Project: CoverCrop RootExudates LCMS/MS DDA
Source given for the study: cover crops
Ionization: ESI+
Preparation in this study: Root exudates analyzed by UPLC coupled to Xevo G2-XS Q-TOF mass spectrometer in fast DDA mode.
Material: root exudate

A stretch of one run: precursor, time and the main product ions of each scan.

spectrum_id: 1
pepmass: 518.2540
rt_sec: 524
mz: [377.152,395.157,500.296,265.109]
intensity: [100,98,51,45]

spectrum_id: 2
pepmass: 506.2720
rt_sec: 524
mz: [365.197,305.176,337.202,333.171,277.182,273.147,306.177,347.185,366.201,245.159,334.175,105.070,334.187,347.203,488.288,369.235,351.182,429.252,323.188,291.155,348.184,397.228]
intensity: [100,71,35,24,16,14,12,11,11,9,7,6,5,5,5,5,4,4,4,4,4,4]

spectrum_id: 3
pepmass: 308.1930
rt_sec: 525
mz: [192.139,164.107,193.140,80.050,79.057,107.087,165.115,138.128,262.223,165.107,125.103,67.056,135.085,122.064,178.135,97.101,125.097,174.128,244.202,93.071,150.132,176.140]
intensity: [100,83,9,5,4,3,3,3,3,2,2,2,2,2,2,1,1,1,1,1,1,1]

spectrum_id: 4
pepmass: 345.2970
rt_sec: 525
mz: [181.170,263.249,264.252,182.174,222.975]
intensity: [100,86,10,7,1]

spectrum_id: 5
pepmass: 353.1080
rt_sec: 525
mz: [212.238,112.110,184.950,225.224,175.013,318.257,242.171,163.164,280.205,266.180,114.097,249.131,133.068,272.254,294.315,271.144,161.093,156.177,192.158,275.208,313.232,178.133]
intensity: [100,96,95,94,87,70,64,53,48,47,45,44,43,43,43,40,37,35,35,34,34,33]

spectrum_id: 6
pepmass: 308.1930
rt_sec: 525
mz: [164.107,192.139,193.142,165.111,79.056,107.085,138.129,125.096,262.217,99.083,135.075,178.126,174.131,122.059,107.093,150.128,80.052,71.091,176.138,117.069,93.071,206.155]
intensity: [100,89,12,6,4,4,4,3,3,3,3,3,2,2,2,2,2,2,1,1,1,1]

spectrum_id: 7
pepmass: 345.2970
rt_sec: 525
mz: [263.249,181.170,264.251,182.173,135.087,254.245]
intensity: [100,100,12,9,1,1]

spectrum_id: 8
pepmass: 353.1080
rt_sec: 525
mz: [212.238,112.110,112.119,225.224,254.117,177.138,105.032,307.135,107.054,109.100,270.236,184.964,243.158,283.127,169.099,305.100,184.947,178.118,335.209,212.110,121.105,175.075]
intensity: [100,61,49,43,41,39,30,30,29,28,28,26,26,26,25,25,25,24,24,23,22,22]

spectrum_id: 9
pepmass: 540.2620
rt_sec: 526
mz: [509.161,477.942,121.066,115.084,125.065,124.083,379.240,105.077,333.240,100.113,80.054,252.118,442.263]
intensity: [100,28,23,20,14,13,13,12,12,11,10,10,10]

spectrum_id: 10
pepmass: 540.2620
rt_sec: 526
mz: [105.075,509.148,509.166,505.301,105.070,510.182,522.287,133.082,89.059,476.252,407.263,522.329,177.121,317.226,445.213,80.055,334.192,92.062,369.220,112.118,225.146,131.086]
intensity: [100,97,90,86,57,56,51,47,44,44,40,40,39,38,38,37,36,35,35,32,32,31]

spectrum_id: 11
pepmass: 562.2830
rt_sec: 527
mz: [133.098,360.230]
intensity: [100,85]

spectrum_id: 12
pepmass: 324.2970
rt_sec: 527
mz: [242.250,242.239,243.251,95.085,69.081,83.087,109.103,224.242,210.095,97.102,128.083,306.185,232.116,129.073,206.072,187.113,113.063,209.116,81.069,127.077,111.119,126.093]
intensity: [100,29,19,10,8,5,4,3,3,3,3,3,3,3,3,3,2,2,2,2,2,2]

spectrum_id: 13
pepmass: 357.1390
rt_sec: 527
mz: [188.115,187.113,316.197,316.211,317.209,189.117,214.127,311.223,197.136,270.203,270.192,160.093,228.150,95.085,158.069,243.209,225.185,227.139,149.100,117.069,132.092,146.103]
intensity: [100,64,53,21,14,9,8,7,7,7,7,6,5,5,5,5,5,5,5,5,4,4]

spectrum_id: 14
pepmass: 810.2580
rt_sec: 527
mz: [207.067,265.108,413.123,471.167,775.228,414.129,413.140,208.074,266.116,149.025,472.170,776.228,422.698,619.182,355.099,569.168,656.758,244.153,729.238,570.175,473.181,368.190]
intensity: [100,86,69,58,22,18,15,14,12,10,8,4,3,3,3,3,2,2,2,2,2,2]

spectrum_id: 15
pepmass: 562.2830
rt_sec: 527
mz: [403.296,309.097,521.282]
intensity: [100,39,35]

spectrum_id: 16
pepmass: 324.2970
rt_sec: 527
mz: [242.247,242.258,243.247,81.072,224.241,126.094,98.097,189.162,248.210,69.075,253.110,125.102,123.118,165.125,56.973,99.096,187.070,213.097,197.175,322.267,243.086,108.060]
intensity: [100,35,25,11,11,10,7,6,6,6,6,6,6,6,6,6,5,5,5,5,5,5]

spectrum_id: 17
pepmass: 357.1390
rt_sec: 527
mz: [188.115,187.114,316.206,316.192,188.128,228.153,189.118,199.116,200.120,269.194,159.047,315.185,270.198,275.102,266.153,317.211,253.128,83.087,150.064,161.141,146.067,317.198]
intensity: [100,67,38,24,13,12,10,10,10,9,8,7,7,7,7,6,6,6,6,6,6,6]

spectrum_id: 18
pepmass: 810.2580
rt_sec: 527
mz: [413.126,207.067,265.108,471.166,414.127,266.112,775.248,149.028,472.164,472.181,775.201,149.020,810.264,541.273,208.068,776.249,247.096,413.072,627.209,208.078,592.308,570.165]
intensity: [100,100,89,52,35,17,10,10,8,7,7,5,4,4,4,4,4,3,3,3,3,3]

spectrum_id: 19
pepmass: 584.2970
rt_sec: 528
mz: [543.265]
intensity: [100]

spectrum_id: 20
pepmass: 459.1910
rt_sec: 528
mz: [337.115,355.126,418.228,441.272,243.206,419.216,441.218,295.246,419.276]
intensity: [100,3,2,1,1,1,1,1,1]

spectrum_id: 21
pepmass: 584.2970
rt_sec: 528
mz: [576.409,388.168,567.448,340.180,309.166,502.212,436.730,445.347]
intensity: [100,95,85,83,80,72,70,64]

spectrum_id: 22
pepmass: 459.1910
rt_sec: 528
mz: [337.116,355.123,355.139,71.095,419.246,441.216,133.101,441.327,316.176,442.315,123.091,112.113]
intensity: [100,3,2,1,1,1,1,1,1,1,1,1]

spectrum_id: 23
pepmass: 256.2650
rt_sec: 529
mz: [105.035,174.058,129.074,81.076,91.058,200.114,109.109,185.120,77.038,171.115,162.102,91.051,105.068,219.180,238.159,81.068,216.074,197.128,200.101,142.069,157.101,87.003]
intensity: [100,22,20,19,18,16,15,14,14,13,13,12,11,10,10,10,9,9,9,9,9,8]

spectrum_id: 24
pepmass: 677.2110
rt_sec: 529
mz: [207.066,149.024,265.108,619.181,620.190,247.096,561.141,413.123,355.082,189.056,339.085,395.116,453.155,208.068,171.044,562.142,601.175,471.162,266.120,471.176,602.176,454.162]
intensity: [100,59,45,33,25,24,22,21,18,18,11,10,10,7,6,6,5,5,4,4,4,3]

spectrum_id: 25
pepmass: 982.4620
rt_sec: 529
mz: [982.468,155.070,431.193,517.230,345.148,345.164,259.120,603.257,689.298,413.191,965.418,363.174,518.235,499.226,241.109,449.198,535.242,414.181,327.147,173.080,259.137,690.306]
intensity: [100,87,65,46,44,43,33,33,31,25,24,23,22,21,20,19,19,17,16,15,13,12]

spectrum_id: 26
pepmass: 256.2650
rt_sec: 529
mz: [105.034,77.038,105.040,238.167,109.104,185.116,199.119,143.088,183.116,239.182,81.069,173.060,174.065,172.114,81.075,145.060,155.087,171.108,187.067,184.116,241.191,93.075]
intensity: [100,38,37,33,28,27,18,18,17,15,14,13,13,12,11,11,11,11,10,10,10,10]

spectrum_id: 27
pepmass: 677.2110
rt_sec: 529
mz: [207.066,149.024,265.109,619.181,247.098,620.186,355.081,189.055,561.140,413.124,453.156,395.115,208.071,601.172,471.166,562.141,339.089,266.115,471.181,171.044,356.086,471.153]
intensity: [100,72,70,45,42,25,23,22,18,18,11,9,8,8,7,6,5,5,4,4,4,3]

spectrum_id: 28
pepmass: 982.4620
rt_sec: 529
mz: [910.820,603.259,241.111,345.149,327.144,913.430,236.126,155.065,586.282,790.731,517.228,259.120,345.172,879.394,432.202,527.365,431.188,971.343,911.047,278.140,431.212,555.971]
intensity: [100,16,12,12,11,10,10,9,9,9,8,8,7,7,7,7,7,6,6,5,5,5]

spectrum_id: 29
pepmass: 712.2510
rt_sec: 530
mz: [265.107,677.225,471.166,678.228,619.182,207.066,413.125,266.111,472.169,620.185,149.024,355.087,247.100,414.124,189.061,208.068,561.140,149.034]
intensity: [100,80,36,27,19,14,12,9,8,5,4,3,2,2,2,2,1,1]

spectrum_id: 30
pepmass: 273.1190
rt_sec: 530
mz: [195.118,169.103,180.094,185.134,171.082,165.070,143.086,213.123,196.123,213.138,197.132,155.086,141.068,167.088,153.070,223.119,170.105,133.068,157.106,128.065,85.113,129.070]
intensity: [100,22,21,16,13,12,10,7,7,7,6,6,5,4,4,4,4,3,3,3,3,2]

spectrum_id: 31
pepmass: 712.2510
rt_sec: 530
mz: [265.108,677.223,471.166,678.228,619.182,207.066,266.111,413.122,472.167,149.024,620.179,620.200,247.102,355.079,414.126,679.233,189.059,561.161,323.149]
intensity: [100,77,40,23,21,17,10,9,8,3,3,3,3,2,2,1,1,1,1]

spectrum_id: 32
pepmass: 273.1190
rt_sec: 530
mz: [195.117,169.102,180.095,213.127,196.123,185.135,165.071,155.085,143.089,141.071,171.088,171.080,105.072,133.066,197.135,165.078,223.118,214.131,171.118,129.067,166.075,167.086]
intensity: [100,18,18,16,14,11,10,9,9,6,6,5,5,5,5,4,4,3,3,3,3,3]

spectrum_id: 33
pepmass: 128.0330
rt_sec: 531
mz: [102.047,78.048,126.048,77.038,101.037,103.050,73.907]
intensity: [100,13,6,3,2,2,1]

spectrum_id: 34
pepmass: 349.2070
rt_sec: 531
mz: [140.079,135.086,239.159,239.169,309.178,209.101,123.083,149.119,121.097,267.147,250.123,243.144,229.131,133.100,149.139,121.103,177.923,151.083,332.225,147.126,263.175,159.119]
intensity: [100,99,95,77,75,71,70,60,58,55,53,52,51,50,49,45,45,43,41,40,39,35]

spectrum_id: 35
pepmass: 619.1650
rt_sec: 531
mz: [149.024,207.067,561.138,355.086,247.100,189.057,413.131,339.084,208.067,171.045,562.135,297.047,413.112,562.162,268.220,602.313,519.311,453.149,151.027,491.312,305.192,601.263]
intensity: [100,90,23,18,12,11,10,8,7,5,5,4,4,4,3,3,3,3,3,2,2,2]

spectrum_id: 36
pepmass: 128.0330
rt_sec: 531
mz: [102.046,126.047,78.046,103.053,77.039,74.021,76.040,76.032,103.047,74.017,125.039]
intensity: [100,16,11,5,5,4,4,3,3,2,2]

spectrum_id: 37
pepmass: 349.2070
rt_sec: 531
mz: [239.164,268.199,157.105,112.113,332.241,155.051,275.133,262.181,117.080,184.098,147.121,123.123,207.143,249.108,234.159,109.041,267.093,266.109,292.097,206.149,236.098,167.104]
intensity: [100,64,54,40,36,35,33,33,32,32,31,26,26,26,23,23,22,21,21,20,20,18]

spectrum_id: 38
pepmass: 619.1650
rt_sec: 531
mz: [149.024,207.065,355.084,561.142,189.058,339.098,247.105,247.095,150.029,171.052,208.063,414.134,265.112,519.318,395.107,229.088,413.117,356.092,585.380,514.756,562.146,117.093]
intensity: [100,96,17,17,16,9,9,8,8,7,6,5,4,4,4,4,3,3,3,3,3,3]

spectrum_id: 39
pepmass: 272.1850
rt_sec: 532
mz: [195.118,213.128,171.083,169.100,143.085,180.094,95.089,90.055,128.063,165.068,197.134,185.130,141.071,155.093,153.073,171.119,185.143,213.141,157.105,109.109,180.106,91.054]
intensity: [100,41,35,28,25,19,15,15,14,14,14,13,12,11,10,9,7,6,6,6,6,6]

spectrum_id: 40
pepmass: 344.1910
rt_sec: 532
mz: [287.150,288.156,283.275,261.187,152.118,106.093,301.216,229.114,283.263,245.218,272.143,161.059,230.079,287.175,227.116,121.065,106.086,165.151,285.191,303.219,163.130,222.089]
intensity: [100,44,5,3,2,2,2,2,1,1,1,1,1,1,1,1,1,1,1,1,1,1]

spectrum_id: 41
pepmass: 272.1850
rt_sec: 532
mz: [195.117,213.132,185.134,90.056,171.081,180.093,143.086,155.089,169.107,169.097,165.066,167.095,197.137,223.116,165.078,128.061,57.073,160.089,167.084,157.096,185.096,129.072]
intensity: [100,63,49,49,35,33,32,30,30,22,18,17,10,9,8,7,6,6,6,6,5,5]

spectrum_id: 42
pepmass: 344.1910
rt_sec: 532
mz: [287.150,288.156,289.161,165.144,303.179,230.075,261.184,284.281,192.176,318.840,263.250,326.307,262.256,289.172,220.176,117.071,298.196,230.092,303.152,299.158]
intensity: [100,51,4,3,3,2,2,2,2,2,2,2,2,2,1,1,1,1,1,1]

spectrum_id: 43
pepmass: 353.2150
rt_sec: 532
mz: [109.102,282.289,152.108,173.127,353.211,313.200,193.032,244.159,192.176,55.061,147.088,190.135,304.676,95.090,119.086,240.180,226.158,100.115,170.119,103.076,318.289,170.104]
intensity: [100,95,55,47,46,46,44,38,37,37,36,36,35,33,33,32,32,31,29,26,26,25]

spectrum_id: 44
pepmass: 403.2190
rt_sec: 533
mz: [385.235,100.112,362.184,181.115,304.153,363.186,362.165,363.062,321.256,273.180,159.113,375.314,206.162,305.164,321.211,363.221,363.173,222.096,143.090,386.194,163.155,184.072]
intensity: [100,38,30,20,18,17,17,16,16,15,15,14,13,12,12,12,12,11,10,10,10,9]

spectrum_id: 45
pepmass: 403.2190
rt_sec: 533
mz: [100.112,385.248,385.227,317.111,284.265,362.231,362.184,264.112,283.263,375.287,107.094,121.033,269.065,181.124,269.257,196.102,323.244,285.272,336.135,194.149,222.076,345.243]
intensity: [100,69,44,31,21,20,20,19,15,15,13,12,11,11,11,10,10,10,10,10,10,10]

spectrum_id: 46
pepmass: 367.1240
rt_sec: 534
mz: [327.158,226.099,91.052,285.237,350.176,83.090,98.986,327.184,205.121,109.068,232.131,290.070,123.131,327.248,240.085,285.175,121.027,182.009,326.224,152.064,227.106,145.105]
intensity: [100,5,4,4,2,2,2,2,2,2,2,2,2,2,2,2,1,1,1,1,1,1]

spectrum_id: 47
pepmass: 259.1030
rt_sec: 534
mz: [155.085,199.112,181.103,157.102,143.084,171.117,129.068,157.066,166.078,129.075,128.065,171.125,143.092,156.094,169.102,130.074,142.075,182.116,171.079,115.054,166.086,182.102]
intensity: [100,80,78,39,38,28,24,23,18,11,11,10,10,7,7,6,6,6,6,6,5,5]

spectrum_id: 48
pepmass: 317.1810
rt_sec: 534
mz: [271.205,175.111,149.096,201.128,236.162,199.150,272.211,271.192,161.098,173.143,121.101,120.079,105.072,178.161,141.074,157.099,187.152,237.229,271.217,189.134,96.096,174.102]
intensity: [100,87,85,56,38,36,35,33,30,28,27,26,26,26,23,23,23,22,20,19,19,19]

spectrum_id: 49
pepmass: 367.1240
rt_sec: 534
mz: [327.158,285.233,226.095,98.983,323.316,204.980,281.144,98.988,92.060,285.094,91.054,112.108,276.237,282.118,350.131,152.071,285.202,227.106,285.060,286.129,327.255,327.199]
intensity: [100,8,6,4,4,4,3,3,3,3,3,3,2,2,2,2,2,2,2,2,2,2]

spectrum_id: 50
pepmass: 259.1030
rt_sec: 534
mz: [155.086,181.102,199.110,157.104,143.087,171.120,199.120,129.069,182.108,166.078,157.063,156.090,128.061,165.071,142.079,157.070,200.112,158.107,200.125,178.123,158.118,141.070]
intensity: [100,54,51,50,38,28,28,27,12,11,10,8,8,5,5,4,4,4,4,4,4,3]

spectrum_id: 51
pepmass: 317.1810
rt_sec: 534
mz: [175.111,271.203,145.103,253.201,133.101,105.071,237.228,148.117,119.086,226.260,211.161,201.156,83.090,159.083,120.092,157.107,119.053,282.315,161.123,143.089,107.043,173.111]
intensity: [100,96,94,73,72,69,66,65,64,61,58,58,57,57,55,55,53,53,51,49,48,48]

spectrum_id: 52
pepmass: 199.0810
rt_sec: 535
mz: [129.070,128.063,155.087,143.086,127.056,156.096,166.075,165.077,157.065,142.081,142.074,141.071,115.058,115.050,157.095,166.086,153.069,181.102,184.109,144.059,156.085,171.078]
intensity: [100,84,76,37,34,22,19,19,18,14,14,13,13,12,11,10,9,9,9,8,6,6]

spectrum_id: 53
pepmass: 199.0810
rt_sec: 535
mz: [129.071,128.060,128.069,127.057,155.087,143.087,142.079,131.098,153.068,115.062,141.071,165.068,157.069,91.056,154.075,155.080,115.051,182.106,153.078,156.087,155.093,109.098]
intensity: [100,65,51,41,35,34,25,24,21,20,19,16,16,15,15,15,14,13,13,12,11,10]

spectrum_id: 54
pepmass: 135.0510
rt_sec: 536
mz: [107.050,77.038,77.043,91.055,91.060,91.051,108.054,119.051,79.055,78.043,95.048,120.059,108.060,121.062,104.056,91.014,65.036,94.040,96.052,120.073,94.034,119.072]
intensity: [100,34,16,10,7,6,5,4,4,3,3,3,2,2,2,2,2,2,2,1,1,1]

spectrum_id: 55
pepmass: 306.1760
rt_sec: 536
mz: [261.229,191.192,261.240,173.128,207.101,116.984,145.099,289.230,152.144,134.099,210.022,254.224,122.975,195.111,131.096,164.072,111.049,120.083,171.041,148.113,204.101,180.138]
intensity: [100,97,68,56,56,50,47,45,44,40,40,37,36,36,35,34,33,33,33,32,32,31]

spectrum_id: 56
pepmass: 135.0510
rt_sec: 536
mz: [107.051,77.039,107.045,91.057,115.056,79.054,91.052,105.067,120.056,119.047,91.024,92.061,108.056,107.091,108.051,121.089,54.035,82.010]
intensity: [100,66,46,21,18,17,14,11,7,7,5,5,5,4,4,4,3,3]

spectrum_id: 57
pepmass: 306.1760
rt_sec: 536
mz: [149.055,288.193,288.206,260.202,220.078,100.117,252.165,219.111,224.130,144.086,163.078,247.151,79.059,143.082,216.150,261.202,192.142,83.090,265.113,131.086,207.162,286.209]
intensity: [100,94,90,87,66,51,49,48,46,44,44,44,43,43,43,43,42,41,40,38,38,38]

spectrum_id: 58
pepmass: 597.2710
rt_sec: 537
mz: [210.087,309.133,311.147,110.033,123.044,310.142,310.130,211.091,497.232,312.149,144.092,497.255,562.328,232.136,526.299,472.688,534.301,175.141,216.125,409.191,579.308,206.110]
intensity: [100,33,22,6,5,4,3,3,3,3,2,2,2,2,2,1,1,1,1,1,1,1]

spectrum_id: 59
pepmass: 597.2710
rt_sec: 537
mz: [210.087,309.131,311.142,311.156,211.088,110.033,497.239,310.133,211.096,310.146,123.049,110.044,385.217,411.200,123.043,241.131,265.111,517.388,324.156,312.152,520.605]
intensity: [100,36,17,10,8,8,4,3,3,3,2,2,2,2,1,1,1,1,1,1,1]

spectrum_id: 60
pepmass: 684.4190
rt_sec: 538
mz: [252.197,496.327,152.108,666.423,415.235,684.427,227.128,497.325,667.427,497.341,397.221,514.337,170.117,270.205,253.203,396.238,566.341,326.232,478.313,416.243,170.125,270.220]
intensity: [100,82,41,35,33,32,22,19,14,14,13,12,12,10,10,9,8,6,5,5,5,3]
